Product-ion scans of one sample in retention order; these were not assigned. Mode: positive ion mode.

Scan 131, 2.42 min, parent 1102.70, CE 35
666.31 (100), 665.28 (65), 1084.73 (47), 648.31 (30), 486.16 (20), 1044.50 (18), 647.28 (18), 485.23 (13), 989.60 (11), 608.31 (10)

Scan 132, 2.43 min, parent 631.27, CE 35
599.31 (100), 567.31 (6), 387.28 (6), 365.33 (4)

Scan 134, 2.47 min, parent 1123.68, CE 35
1065.61 (100), 1105.62 (25), 994.55 (7), 1037.62 (4)

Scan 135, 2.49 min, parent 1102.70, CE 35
666.34 (100), 665.38 (68), 1084.75 (42), 1044.42 (37), 648.31 (33), 486.33 (19), 485.32 (18), 892.19 (18), 647.53 (16), 893.46 (15)

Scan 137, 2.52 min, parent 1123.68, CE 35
1065.64 (100), 1105.63 (23), 994.58 (8), 1066.67 (4), 1037.64 (4)

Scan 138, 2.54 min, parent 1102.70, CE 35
666.38 (100), 665.30 (73), 1084.53 (39), 648.41 (35), 1044.63 (21), 1043.90 (19), 892.52 (19), 486.42 (19), 647.37 (18), 485.38 (12)

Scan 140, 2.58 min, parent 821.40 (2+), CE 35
812.69 (100), 682.51 (71), 668.52 (52), 1226.56 (46), 804.50 (43), 1246.59 (35), 739.09 (35), 1169.51 (31), 691.16 (25), 1227.53 (22)

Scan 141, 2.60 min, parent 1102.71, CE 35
666.31 (100), 665.30 (52), 1084.65 (41), 648.37 (23), 485.90 (21), 647.33 (20), 1044.48 (19), 608.30 (11), 486.61 (8), 487.29 (8)

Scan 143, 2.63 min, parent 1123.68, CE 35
1065.61 (100), 1105.65 (25), 994.56 (7), 1095.64 (4)

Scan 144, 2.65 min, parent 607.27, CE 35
395.25 (100), 363.30 (11), 396.36 (9), 575.20 (5)

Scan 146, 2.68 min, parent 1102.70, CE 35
666.37 (100), 665.30 (61), 1084.53 (34), 1044.42 (26), 648.37 (18), 647.28 (16), 485.37 (15), 486.30 (12), 608.24 (12), 339.42 (7)

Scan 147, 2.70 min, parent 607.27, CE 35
395.22 (100), 363.32 (12), 396.33 (10)

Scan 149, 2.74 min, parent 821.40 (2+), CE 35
813.08 (100), 682.52 (96), 668.59 (73), 804.34 (61), 812.46 (58), 739.02 (55), 1226.57 (50), 677.13 (43), 1169.52 (43), 799.14 (36)

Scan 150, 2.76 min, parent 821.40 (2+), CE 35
812.73 (100), 804.18 (60), 682.24 (59), 1226.55 (50), 1133.48 (50), 739.13 (47), 668.30 (44), 1169.51 (43), 1246.59 (35), 725.10 (31)

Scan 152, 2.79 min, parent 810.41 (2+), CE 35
736.54 (100), 679.99 (52), 1164.49 (20), 722.61 (18), 666.04 (16), 787.91 (15), 1221.55 (9), 1165.57 (8), 1065.48 (8), 793.51 (7)

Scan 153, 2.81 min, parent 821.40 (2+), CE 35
812.68 (100), 682.55 (74), 804.41 (45), 1226.52 (44), 738.83 (43), 1246.65 (42), 799.15 (38), 1169.50 (36), 1133.64 (31), 733.56 (29)

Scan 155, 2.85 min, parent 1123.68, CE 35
1065.60 (100), 1105.64 (26), 994.66 (8), 1066.56 (4)

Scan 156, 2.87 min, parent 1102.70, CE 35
666.33 (100), 665.26 (61), 1084.61 (60), 1044.53 (32), 648.46 (28), 485.49 (18), 892.41 (15), 647.44 (14), 486.52 (10), 339.11 (9)

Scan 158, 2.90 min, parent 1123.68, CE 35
1065.62 (100), 1105.64 (25), 994.55 (7)

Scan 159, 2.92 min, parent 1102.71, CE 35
666.35 (100), 665.22 (71), 1084.52 (56), 1044.41 (32), 648.36 (29), 485.33 (25), 647.26 (20), 486.27 (18), 339.12 (13), 746.34 (13)

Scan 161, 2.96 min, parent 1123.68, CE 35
1065.64 (100), 1105.69 (24), 994.64 (7)

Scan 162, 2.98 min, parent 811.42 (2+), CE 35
736.68 (100), 680.16 (51), 737.53 (19), 788.17 (16), 666.19 (13), 1164.58 (13), 1165.58 (12), 723.06 (12), 681.00 (12), 1065.53 (7)

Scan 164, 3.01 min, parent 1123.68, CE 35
1065.61 (100), 1105.67 (25), 994.60 (7)

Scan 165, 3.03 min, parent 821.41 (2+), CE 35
812.71 (100), 682.52 (86), 804.23 (56), 668.53 (55), 1169.54 (48), 1133.47 (42), 1246.64 (41), 1226.64 (39), 799.18 (38), 725.05 (34)

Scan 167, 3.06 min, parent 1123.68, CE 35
1065.60 (100), 1105.65 (23), 994.64 (8)

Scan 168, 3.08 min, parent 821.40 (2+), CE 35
804.20 (100), 682.57 (92), 668.45 (71), 738.93 (64), 1169.48 (64), 812.42 (63), 1226.49 (60), 813.08 (58), 1246.57 (56), 1133.55 (53)

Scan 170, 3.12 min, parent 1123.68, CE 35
1065.62 (100), 1105.66 (24), 994.55 (7)

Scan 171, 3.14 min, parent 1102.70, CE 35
666.39 (100), 665.30 (86), 1084.62 (69), 1044.52 (37), 647.47 (33), 648.41 (33), 486.33 (28), 339.24 (14), 485.22 (14), 892.42 (12)

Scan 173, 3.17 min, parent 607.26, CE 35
395.24 (100), 396.32 (9), 363.25 (8)

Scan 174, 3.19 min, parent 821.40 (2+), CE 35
812.62 (100), 682.30 (55), 1226.51 (54), 668.29 (52), 804.44 (51), 738.96 (51), 1246.65 (45), 1133.58 (45), 1169.45 (38), 733.64 (35)

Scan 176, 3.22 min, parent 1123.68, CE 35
1065.63 (100), 1105.68 (24), 994.60 (8), 1037.62 (4)

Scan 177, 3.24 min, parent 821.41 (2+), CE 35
812.82 (100), 804.34 (65), 668.52 (56), 682.24 (54), 1226.52 (41), 1169.53 (39), 1246.61 (38), 1133.60 (37), 738.91 (36), 478.23 (25)

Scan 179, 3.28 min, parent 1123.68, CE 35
1065.63 (100), 1105.65 (24), 994.61 (8), 1095.69 (4), 1037.62 (4)

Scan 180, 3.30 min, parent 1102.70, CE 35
666.30 (100), 665.37 (92), 1084.64 (36), 648.29 (36), 647.23 (33), 1044.45 (32), 486.44 (16), 485.40 (13), 893.37 (12), 892.48 (10)

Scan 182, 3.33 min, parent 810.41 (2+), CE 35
736.51 (100), 680.02 (54), 722.57 (16), 1164.53 (16), 665.95 (12), 787.87 (10), 1065.44 (10), 1165.62 (8), 1221.58 (8), 788.50 (7)

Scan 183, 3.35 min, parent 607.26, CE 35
395.25 (100), 363.20 (11), 396.30 (10)

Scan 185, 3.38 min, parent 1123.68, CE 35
1065.62 (100), 1105.67 (24), 994.57 (7), 1066.57 (5)

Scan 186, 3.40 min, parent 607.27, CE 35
395.24 (100), 396.39 (9), 363.17 (9)

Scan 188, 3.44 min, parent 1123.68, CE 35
1065.61 (100), 1105.65 (25), 994.55 (8), 1037.61 (4), 1066.71 (4)

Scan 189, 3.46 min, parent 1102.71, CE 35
666.29 (100), 665.28 (91), 1084.67 (54), 1044.43 (41), 648.40 (32), 647.22 (30), 485.28 (24), 486.35 (19), 892.48 (13), 893.34 (10)

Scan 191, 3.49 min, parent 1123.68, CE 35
1065.60 (100), 1105.69 (26), 994.59 (7), 1095.61 (4)

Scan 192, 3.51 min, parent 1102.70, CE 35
666.34 (100), 665.48 (69), 1084.60 (32), 1044.56 (29), 648.33 (27), 486.29 (22), 647.34 (17), 485.36 (17), 893.52 (15), 892.47 (13)

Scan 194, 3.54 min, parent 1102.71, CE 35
666.42 (100), 665.34 (83), 1084.53 (52), 1044.27 (39), 648.29 (29), 486.26 (23), 485.27 (21), 487.29 (12), 893.30 (12), 971.49 (11)

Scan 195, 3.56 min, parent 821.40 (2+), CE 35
812.70 (100), 682.50 (95), 668.52 (82), 739.10 (62), 1246.53 (58), 804.45 (56), 1169.54 (55), 725.19 (51), 1226.53 (48), 1133.49 (46)

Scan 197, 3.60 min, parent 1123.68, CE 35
1065.60 (100), 1105.66 (24), 994.56 (7)

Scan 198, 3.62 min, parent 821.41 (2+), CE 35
812.71 (100), 668.45 (47), 1133.60 (47), 682.37 (45), 804.56 (42), 1226.53 (37), 1169.46 (33), 1246.62 (31), 478.29 (24), 677.04 (24)

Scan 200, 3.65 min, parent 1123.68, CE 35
1065.65 (100), 1105.63 (24), 994.58 (8), 1095.64 (4)

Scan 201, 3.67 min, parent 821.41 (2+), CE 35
682.49 (100), 804.17 (86), 1226.55 (78), 813.03 (78), 1246.67 (59), 1169.53 (58), 668.58 (58), 812.40 (56), 739.04 (52), 799.17 (38)

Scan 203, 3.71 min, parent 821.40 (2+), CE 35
812.66 (100), 682.55 (72), 804.53 (48), 1226.53 (45), 739.02 (40), 1169.52 (39), 677.13 (36), 668.29 (34), 733.54 (33), 1246.63 (31)

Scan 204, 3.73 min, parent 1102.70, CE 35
666.30 (100), 665.26 (64), 1084.52 (58), 1044.51 (39), 648.29 (25), 892.39 (23), 486.32 (22), 485.28 (22), 647.22 (21), 608.28 (14)

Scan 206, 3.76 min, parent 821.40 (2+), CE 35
813.14 (100), 668.32 (89), 682.27 (83), 804.30 (78), 1169.55 (76), 1226.55 (63), 739.04 (58), 724.99 (54), 1246.58 (54), 799.15 (50)

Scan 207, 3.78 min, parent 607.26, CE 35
395.21 (100), 363.28 (10), 396.27 (9), 575.38 (4)

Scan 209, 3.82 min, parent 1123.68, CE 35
1065.64 (100), 1105.66 (25), 994.60 (8), 1037.64 (4), 1066.71 (4)

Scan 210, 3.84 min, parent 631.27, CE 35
599.31 (100), 567.22 (6), 387.31 (5), 365.27 (4), 335.16 (4)

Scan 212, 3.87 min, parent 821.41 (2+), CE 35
812.70 (100), 682.58 (82), 668.53 (69), 804.46 (52), 1226.61 (44), 1169.47 (39), 1133.46 (38), 799.18 (36), 738.81 (35), 676.96 (31)

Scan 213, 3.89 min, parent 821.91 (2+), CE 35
812.76 (100), 682.56 (77), 668.58 (72), 804.29 (55), 739.10 (50), 1226.48 (44), 813.57 (38), 1246.59 (36), 1169.53 (36), 1133.55 (36)

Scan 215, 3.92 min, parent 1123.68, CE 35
1065.65 (100), 1105.69 (26), 994.61 (8), 1066.70 (5)

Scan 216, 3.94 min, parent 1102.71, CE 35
666.29 (100), 665.32 (78), 1084.64 (49), 1044.55 (43), 486.29 (24), 648.27 (22), 647.32 (21), 485.25 (17), 971.51 (10), 892.53 (10)

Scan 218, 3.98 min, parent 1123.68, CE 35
1065.62 (100), 1105.67 (24), 994.57 (8), 1037.64 (4)

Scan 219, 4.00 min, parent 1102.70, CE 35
666.42 (100), 665.33 (75), 1084.65 (39), 648.31 (29), 1044.51 (25), 486.24 (21), 647.29 (13), 485.28 (12), 487.24 (12), 892.25 (11)

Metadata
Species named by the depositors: Hevea brasiliensis
Instrument: LTQ-FT (Thermo Fisher Scientific)
This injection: tissue: leaf; organism: Hevea brasiliensis; isolate: KDRI2022_MSR1_SSP002
Title: Hevea brasiliensis leaf metabolite analysis
